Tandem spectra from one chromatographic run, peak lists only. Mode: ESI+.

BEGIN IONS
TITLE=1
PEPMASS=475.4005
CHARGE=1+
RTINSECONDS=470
70.960 2
71.029 2
83.981 2
124.865 2
137.009 3
153.003 16
155.019 17
163.075 2
171.014 100
177.088 32
194.030 8
207.098 18
221.102 6
223.116 15
239.113 40
244.193 2
246.134 3
253.141 12
295.814 2
391.305 28
407.302 3
410.949 5
428.953 3
457.391 4
475.400 57
END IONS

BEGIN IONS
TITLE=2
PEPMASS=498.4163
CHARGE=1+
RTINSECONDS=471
137.009 2
153.003 17
155.019 18
171.014 100
178.035 2
194.030 5
221.102 7
223.118 14
239.113 38
246.134 2
262.129 2
389.289 1
391.306 21
407.301 3
414.319 1
457.390 2
475.400 35
END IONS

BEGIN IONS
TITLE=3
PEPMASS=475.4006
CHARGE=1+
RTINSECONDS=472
83.086 2
135.080 7
137.009 2
153.003 18
155.019 17
163.072 3
171.014 100
177.088 9
194.030 4
207.099 2
221.103 7
223.118 15
237.147 2
239.113 38
255.158 3
262.128 3
333.999 2
334.246 3
391.306 27
407.304 3
410.947 5
434.300 3
457.396 3
475.400 55
END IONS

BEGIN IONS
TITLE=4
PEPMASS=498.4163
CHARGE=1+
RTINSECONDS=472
137.008 3
153.003 16
155.019 17
171.014 100
178.035 2
194.030 5
221.103 7
223.118 15
239.113 36
246.134 2
262.129 2
389.288 1
391.306 21
407.301 3
414.321 1
457.389 3
475.400 33
END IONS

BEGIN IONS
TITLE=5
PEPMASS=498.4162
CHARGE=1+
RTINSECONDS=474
137.009 3
153.004 18
155.019 19
171.014 100
178.035 2
194.030 5
221.102 7
223.118 15
239.113 37
246.134 2
262.129 2
389.291 2
391.306 21
407.301 3
414.323 1
457.389 2
475.400 31
END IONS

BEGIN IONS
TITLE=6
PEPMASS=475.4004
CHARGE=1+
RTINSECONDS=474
82.933 5
137.008 3
153.003 19
155.019 17
163.073 10
171.014 100
177.088 25
179.104 5
193.120 5
194.031 5
207.100 11
209.114 8
221.103 5
223.115 13
225.109 5
239.112 34
253.140 6
262.129 3
281.136 5
295.190 4
297.143 3
297.201 3
327.209 3
333.783 3
391.306 21
410.946 3
457.391 6
475.401 55
END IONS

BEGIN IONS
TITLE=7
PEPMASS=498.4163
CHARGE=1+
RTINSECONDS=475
137.009 2
153.003 17
155.019 17
171.014 100
178.035 2
194.030 5
221.102 6
223.118 14
239.113 35
246.134 2
262.129 2
389.290 1
391.306 20
407.300 3
414.323 1
457.389 2
475.400 32
END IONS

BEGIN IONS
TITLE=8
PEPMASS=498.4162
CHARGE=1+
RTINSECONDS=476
137.009 3
153.003 18
155.019 19
171.014 100
178.035 2
194.030 5
221.102 7
223.118 16
239.113 37
246.134 2
262.129 2
389.290 1
391.306 20
407.301 3
414.320 1
457.391 3
475.400 33
END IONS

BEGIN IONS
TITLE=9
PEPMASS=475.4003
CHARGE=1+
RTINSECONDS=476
63.053 3
68.987 2
73.082 2
139.040 5
153.004 16
155.019 20
171.014 100
177.088 6
194.031 3
221.103 9
223.118 19
239.113 42
291.097 2
391.305 28
407.012 3
410.944 3
434.302 3
445.693 3
457.394 4
475.401 50
END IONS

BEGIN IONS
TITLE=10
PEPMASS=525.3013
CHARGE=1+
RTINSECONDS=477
204.094 1
242.914 1
261.107 3
347.180 23
355.798 1
379.209 4
407.202 24
433.252 7
465.283 5
466.733 1
493.275 21
525.301 100
END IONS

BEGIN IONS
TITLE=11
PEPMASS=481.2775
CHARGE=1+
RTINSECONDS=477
245.076 1
261.107 5
303.154 5
335.181 1
347.180 17
363.175 9
379.207 2
389.227 10
405.222 1
407.202 19
421.255 3
449.249 29
481.274 100
END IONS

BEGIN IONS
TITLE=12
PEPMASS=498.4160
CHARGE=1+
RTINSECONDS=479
137.009 3
153.003 18
155.019 18
171.014 100
178.036 2
194.030 5
221.102 7
223.118 15
229.080 2
230.084 3
239.113 35
246.135 1
262.129 2
389.289 1
391.306 20
407.301 2
414.323 1
457.388 2
475.400 32
END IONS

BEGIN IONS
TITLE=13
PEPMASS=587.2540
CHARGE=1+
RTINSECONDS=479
98.985 90
116.995 2
133.065 2
135.081 17
155.011 1
155.047 19
161.096 4
173.096 2
177.088 1
183.057 4
191.107 3
193.120 8
209.151 2
211.109 7
223.131 3
227.083 100
239.162 2
305.115 2
361.177 2
END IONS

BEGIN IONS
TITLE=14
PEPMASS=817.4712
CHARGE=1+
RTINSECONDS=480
60.045 4
71.050 4
99.044 3
135.081 4
163.074 4
173.096 9
177.088 61
187.112 4
191.107 63
193.120 3
203.106 3
205.122 8
207.099 100
223.130 7
235.133 14
253.141 33
283.151 47
301.163 4
329.193 22
397.202 9
527.241 3
559.267 15
561.285 7
591.293 12
603.290 3
605.309 4
607.325 3
635.321 8
637.335 4
637.598 10
645.341 7
655.601 3
667.347 3
677.367 5
689.359 4
721.388 4
END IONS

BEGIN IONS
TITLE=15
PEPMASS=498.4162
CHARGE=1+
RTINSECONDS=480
137.009 3
153.004 17
155.019 18
171.014 100
178.036 2
194.030 5
221.103 7
223.118 14
239.113 34
246.134 2
262.129 2
389.291 2
391.306 21
407.301 3
414.324 1
457.389 3
475.400 30
END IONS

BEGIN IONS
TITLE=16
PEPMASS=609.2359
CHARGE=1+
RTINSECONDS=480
120.967 1
135.081 1
177.029 5
227.084 1
233.092 17
251.102 1
265.179 1
363.157 1
381.168 2
417.142 1
433.256 1
443.123 3
461.132 2
479.103 1
497.111 1
499.182 1
517.197 9
553.173 6
573.259 37
577.340 1
609.236 100
END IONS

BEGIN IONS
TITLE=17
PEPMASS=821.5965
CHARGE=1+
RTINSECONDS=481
59.050 4
75.045 1
127.075 1
131.107 6
177.089 65
179.104 3
193.120 100
207.099 7
209.151 12
221.113 1
223.130 64
239.162 21
239.186 1
251.125 1
253.142 2
267.156 3
293.173 1
307.189 2
309.204 5
339.214 2
373.258 2
452.905 1
821.603 2
END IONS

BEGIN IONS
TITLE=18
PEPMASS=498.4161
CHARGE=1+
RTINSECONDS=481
137.009 3
153.003 17
155.019 17
171.014 100
178.035 1
194.030 5
221.102 6
223.118 14
239.113 35
246.134 1
262.129 2
389.291 1
391.306 19
407.302 2
414.322 1
457.389 2
475.400 31
END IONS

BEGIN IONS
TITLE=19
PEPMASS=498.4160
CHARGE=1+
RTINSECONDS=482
137.008 3
153.003 19
155.019 19
171.014 100
178.035 2
194.030 5
221.103 7
223.118 13
239.113 33
246.134 2
262.129 2
389.289 1
391.306 19
407.301 3
414.322 1
457.388 2
475.400 30
END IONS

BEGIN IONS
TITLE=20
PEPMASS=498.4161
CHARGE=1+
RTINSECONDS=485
137.009 3
153.003 18
155.019 17
171.014 100
178.035 1
194.030 5
221.103 7
223.118 14
239.113 35
246.134 2
262.129 2
389.290 1
391.306 20
407.301 3
414.320 1
457.389 3
475.400 33
END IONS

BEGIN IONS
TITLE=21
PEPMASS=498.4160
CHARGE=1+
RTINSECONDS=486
137.009 3
153.003 18
155.019 19
171.014 100
178.035 1
194.030 5
221.102 6
223.118 13
239.113 35
246.134 2
262.130 2
389.290 2
391.306 19
407.300 3
414.322 1
452.212 3
457.389 2
475.400 31
END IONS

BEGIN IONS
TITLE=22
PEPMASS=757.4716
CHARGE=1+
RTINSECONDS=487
86.097 2
99.992 1
120.966 1
133.152 1
184.074 87
185.077 13
194.812 1
226.875 1
226.949 1
261.300 1
288.905 1
670.307 1
746.244 2
757.469 100
END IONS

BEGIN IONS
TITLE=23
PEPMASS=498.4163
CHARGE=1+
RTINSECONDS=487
137.008 3
153.003 17
155.019 17
171.014 100
178.035 1
194.030 5
221.103 6
223.118 14
239.113 35
246.134 2
262.129 2
389.290 1
391.306 20
407.301 3
414.322 1
457.388 2
475.400 32
END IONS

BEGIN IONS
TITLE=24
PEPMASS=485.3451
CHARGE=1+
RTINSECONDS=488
167.019 2
169.035 2
171.014 1
177.088 100
185.030 11
193.120 15
207.099 11
223.130 8
253.141 6
295.188 18
337.235 7
367.245 2
413.287 4
END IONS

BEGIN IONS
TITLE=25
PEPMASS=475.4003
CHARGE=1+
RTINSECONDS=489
114.072 3
123.929 2
124.864 2
137.009 3
139.040 3
149.024 3
153.004 16
155.019 17
171.014 100
177.089 4
186.890 3
194.031 3
221.102 10
223.118 17
239.113 40
262.130 4
391.306 28
418.304 3
475.400 67
END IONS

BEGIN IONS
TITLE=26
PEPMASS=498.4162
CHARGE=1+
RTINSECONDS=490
137.009 3
153.003 20
155.019 19
171.014 100
178.035 2
194.030 5
221.102 8
223.118 16
239.113 38
246.134 2
262.129 2
389.291 2
391.306 21
407.301 3
414.322 1
457.389 3
475.400 35
END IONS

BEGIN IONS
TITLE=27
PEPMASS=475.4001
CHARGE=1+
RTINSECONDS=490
50.998 3
100.042 2
135.081 11
137.009 3
153.004 23
155.019 14
171.014 100
177.089 6
190.904 3
191.107 5
194.030 5
209.115 3
221.103 8
223.118 15
239.113 41
246.134 3
285.913 3
379.031 3
391.306 32
407.299 5
434.301 4
475.401 65
END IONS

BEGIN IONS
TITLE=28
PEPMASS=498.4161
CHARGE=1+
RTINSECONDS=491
137.009 3
153.003 17
155.019 18
171.014 100
178.035 2
194.030 4
221.102 6
223.118 13
239.113 32
246.134 1
262.130 2
389.290 1
391.306 19
407.301 3
414.321 1
457.389 3
475.400 27
END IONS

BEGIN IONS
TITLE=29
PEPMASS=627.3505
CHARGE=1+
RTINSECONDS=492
153.052 56
172.086 5
173.094 10
229.118 4
253.156 21
254.129 5
255.136 9
279.157 13
281.150 6
309.184 7
315.194 7
323.199 15
324.206 7
341.210 5
351.194 9
353.211 6
367.226 5
371.220 6
377.246 14
379.224 100
383.218 20
393.241 4
395.181 7
407.220 20
411.208 20
411.258 6
421.272 10
437.267 8
439.244 35
449.228 14
453.260 9
467.239 4
481.256 90
507.309 56
535.303 51
537.281 16
END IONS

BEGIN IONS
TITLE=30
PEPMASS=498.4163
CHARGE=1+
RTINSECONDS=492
137.009 3
153.003 19
155.019 18
171.014 100
178.035 1
193.120 1
194.030 5
221.102 6
223.118 14
239.113 33
246.134 2
262.129 2
389.289 1
391.306 20
407.301 2
414.322 1
457.388 2
475.400 29
END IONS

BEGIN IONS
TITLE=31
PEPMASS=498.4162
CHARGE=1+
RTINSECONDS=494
137.008 3
153.003 18
155.019 19
171.014 100
178.035 2
193.120 2
194.030 5
221.102 6
223.118 14
239.113 35
246.134 2
262.129 2
389.290 2
391.306 19
407.301 3
414.321 1
457.389 2
475.400 32
END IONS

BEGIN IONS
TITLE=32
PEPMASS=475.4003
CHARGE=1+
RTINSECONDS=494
75.990 3
82.911 3
137.009 5
153.003 19
155.019 12
171.014 100
177.088 5
194.030 4
221.103 7
223.118 13
239.112 37
391.306 23
457.393 7
475.400 55
END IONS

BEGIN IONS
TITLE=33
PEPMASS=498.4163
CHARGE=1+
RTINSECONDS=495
137.008 3
153.003 18
155.019 17
171.014 100
178.035 2
193.120 2
194.030 5
221.103 6
223.118 14
239.113 34
246.134 1
262.129 2
389.289 1
391.306 19
407.301 2
414.321 1
457.389 3
475.400 29
END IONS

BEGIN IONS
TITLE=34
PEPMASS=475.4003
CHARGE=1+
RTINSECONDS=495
69.996 2
135.080 8
137.009 4
153.003 21
155.019 19
171.014 100
191.106 4
194.030 5
219.255 3
221.102 6
223.118 15
226.827 3
239.113 39
388.965 3
391.305 31
405.073 3
407.301 3
434.304 4
457.393 6
475.401 54
END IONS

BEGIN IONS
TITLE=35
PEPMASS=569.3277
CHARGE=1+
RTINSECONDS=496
69.071 1
119.086 1
121.102 1
170.006 1
177.089 36
193.120 29
203.071 2
205.086 2
207.101 2
209.150 1
219.102 7
221.081 8
221.116 2
223.096 2
245.115 2
259.133 4
261.112 1
261.149 3
263.127 3
265.178 2
275.128 2
275.166 1
277.144 21
289.144 2
337.235 18
345.208 3
387.216 1
413.193 2
421.255 1
423.234 4
443.281 2
445.257 3
497.382 7
509.306 60
533.537 1
569.327 100
END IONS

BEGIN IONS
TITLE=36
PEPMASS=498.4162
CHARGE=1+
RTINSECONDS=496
137.009 3
153.003 18
155.019 18
171.014 100
178.035 1
193.120 2
194.030 4
194.123 1
221.102 6
223.118 15
239.113 35
246.135 2
262.129 2
389.290 2
391.306 18
407.301 2
414.324 1
457.389 2
475.400 30
END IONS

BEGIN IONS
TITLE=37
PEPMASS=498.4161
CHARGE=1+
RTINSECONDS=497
137.009 3
153.003 17
155.019 18
171.014 100
178.035 1
193.120 3
194.030 5
194.123 1
221.102 7
223.118 14
239.113 34
246.134 2
262.129 2
389.290 2
391.306 19
407.301 3
414.322 2
457.389 3
475.400 30
END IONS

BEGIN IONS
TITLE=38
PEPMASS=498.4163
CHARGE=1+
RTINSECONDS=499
137.008 3
153.003 18
155.019 18
171.014 100
178.035 2
193.120 4
194.030 5
194.124 1
221.102 7
223.118 15
239.113 35
246.133 2
262.129 2
389.290 1
391.306 21
407.301 3
414.322 1
457.388 3
475.400 34
END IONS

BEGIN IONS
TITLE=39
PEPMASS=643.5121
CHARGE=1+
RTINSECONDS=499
177.088 100
191.104 1
193.120 55
209.151 4
249.146 2
265.177 6
337.235 70
347.181 5
353.266 8
355.246 2
409.292 5
433.254 7
495.291 2
497.381 42
END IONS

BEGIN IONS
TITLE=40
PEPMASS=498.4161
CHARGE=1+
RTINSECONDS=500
137.009 3
153.003 17
155.019 17
171.014 100
178.035 2
193.120 4
194.030 5
194.123 2
221.102 6
223.118 15
239.113 33
246.134 2
262.129 2
389.290 1
391.306 19
407.300 2
457.388 3
475.400 32
END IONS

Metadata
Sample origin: Hypericum perforatum
MS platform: Orbitrap Fusion
Sample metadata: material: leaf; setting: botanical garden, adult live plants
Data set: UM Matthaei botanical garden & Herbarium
